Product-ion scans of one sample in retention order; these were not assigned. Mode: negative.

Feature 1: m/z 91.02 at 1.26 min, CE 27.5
90.94: 1000
88.96: 37
70.98: 89
58.98: 74

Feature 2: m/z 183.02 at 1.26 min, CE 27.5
164.93: 1000

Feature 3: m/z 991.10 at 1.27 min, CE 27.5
930.17: 87
912.29: 310
911.39: 46
870.43: 91
869.76: 48
828.04: 1000
827.15: 303
767.97: 80
750.07: 221
749.09: 70
708.31: 79
666.01: 400
665.01: 265
606.09: 120
605.05: 109
486.24: 408
485.11: 451
383.11: 73

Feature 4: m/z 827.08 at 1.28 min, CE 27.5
809.14: 375
766.99: 167
749.24: 1000
735.56: 52
707.26: 142
665.17: 816
647.33: 104
604.92: 305
587.07: 153
586.46: 51
545.27: 200
503.06: 316
485.17: 890
383.10: 316
341.07: 102

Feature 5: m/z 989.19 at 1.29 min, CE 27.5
929.19: 106
911.15: 283
869.27: 104
827.16: 1000
826.54: 138
766.95: 98
749.17: 254
707.25: 104
665.02: 783
605.05: 307
485.28: 868
383.12: 104

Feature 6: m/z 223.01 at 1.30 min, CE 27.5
206.04: 1000
205.08: 345

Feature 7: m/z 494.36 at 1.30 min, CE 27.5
485.38: 139
464.93: 111
463.92: 690
460.33: 76
455.22: 1000
443.97: 49
434.27: 385
413.21: 148
406.18: 64
372.23: 55
370.12: 71
353.17: 60
161.05: 933
142.87: 109

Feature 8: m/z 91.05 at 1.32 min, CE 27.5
90.93: 1000
88.96: 41
70.97: 97
59.00: 70

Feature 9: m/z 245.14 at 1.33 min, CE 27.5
228.04: 117
204.04: 70
203.06: 1000
185.07: 105
184.42: 65

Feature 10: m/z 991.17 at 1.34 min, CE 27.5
930.03: 219
912.12: 441
870.33: 126
828.09: 938
827.26: 459
768.08: 185
767.05: 99
750.13: 267
749.21: 178
708.31: 97
666.09: 1000
665.09: 691
606.04: 156
605.16: 151
504.04: 161
503.10: 177
486.18: 119
485.27: 127

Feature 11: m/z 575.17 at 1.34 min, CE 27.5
564.66: 86
555.84: 56
545.03: 500
536.23: 1000
534.39: 49
531.42: 259
530.54: 43
515.40: 328
493.97: 259
428.61: 84
405.43: 74
343.80: 61
221.19: 89

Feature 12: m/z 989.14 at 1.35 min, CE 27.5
971.08: 94
929.08: 83
911.19: 317
869.22: 105
827.00: 967
767.06: 226
748.97: 263
707.18: 179
665.05: 1000
647.05: 61
605.07: 219
587.06: 45
574.96: 57
545.24: 184
502.94: 211
485.18: 86

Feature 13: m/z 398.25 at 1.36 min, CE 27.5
219.13: 98
218.02: 1000

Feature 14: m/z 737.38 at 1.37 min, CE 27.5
707.12: 591
698.20: 1000
677.21: 553
657.34: 58
656.11: 774
617.30: 89
596.34: 98
575.20: 88

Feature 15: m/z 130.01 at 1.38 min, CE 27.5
130.13: 1000

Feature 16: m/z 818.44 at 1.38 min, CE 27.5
788.21: 491
779.20: 773
758.34: 602
737.20: 1000
707.23: 194
698.24: 236
677.27: 262
656.16: 255
626.06: 63

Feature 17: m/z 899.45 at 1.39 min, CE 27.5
869.17: 586
860.39: 948
839.52: 901
827.20: 50
818.83: 208
818.19: 1000
788.26: 254
779.84: 47
779.21: 412
758.45: 341
737.87: 89
737.20: 405
706.96: 43
698.27: 130
647.25: 108
485.21: 49

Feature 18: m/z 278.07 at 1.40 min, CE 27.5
259.94: 129
230.17: 489
218.01: 121
187.95: 1000
161.01: 107
158.13: 66
115.99: 145
100.96: 67

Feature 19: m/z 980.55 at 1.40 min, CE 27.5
950.41: 273
941.55: 464
920.44: 333
899.36: 1000
869.22: 135
860.21: 226
839.49: 204
818.17: 280
809.19: 42
788.15: 57
779.48: 153
758.41: 43
728.36: 45
647.27: 52
485.06: 44

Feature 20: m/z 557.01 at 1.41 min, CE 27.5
278.09: 1000
229.98: 44
188.11: 123

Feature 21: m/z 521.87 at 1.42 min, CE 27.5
278.00: 1000
188.06: 118

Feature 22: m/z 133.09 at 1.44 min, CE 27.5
133.14: 1000

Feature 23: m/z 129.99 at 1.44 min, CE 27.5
130.11: 1000

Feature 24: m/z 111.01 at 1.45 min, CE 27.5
110.99: 1000

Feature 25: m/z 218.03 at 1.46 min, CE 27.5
146.06: 76
87.94: 1000

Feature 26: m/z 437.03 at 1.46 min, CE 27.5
218.07: 1000

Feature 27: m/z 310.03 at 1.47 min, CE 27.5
291.51: 46
289.69: 130
261.98: 537
250.01: 78
220.07: 1000
148.03: 109

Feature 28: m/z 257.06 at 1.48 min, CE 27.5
124.92: 1000

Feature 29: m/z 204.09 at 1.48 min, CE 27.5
160.97: 55
159.93: 1000

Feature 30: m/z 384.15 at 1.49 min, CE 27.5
254.03: 266
248.98: 71
248.05: 738
187.98: 284
175.98: 207
135.98: 71
134.91: 1000
133.81: 43
129.05: 80

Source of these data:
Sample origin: Rattus norvegicus
Mass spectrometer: Thermo Q Exactive Orbitrap
Preparation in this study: Brain hemisphere flash frozen in liquid nitrogen; reversed phase ACE Excel 2 C18-PFP column (100 x 2.1 mm, 2 um); Thermo Q Exactive Orbitrap, positive and negative modes.
Sample: method: negative mode, reversed phase C18-PFP; material: brain tissue; chromatography: Reversed phase; ACE Excel 2 C18-PFP (100 x 2.1mm, 2um)
Title: Cocaine administration and withdrawal
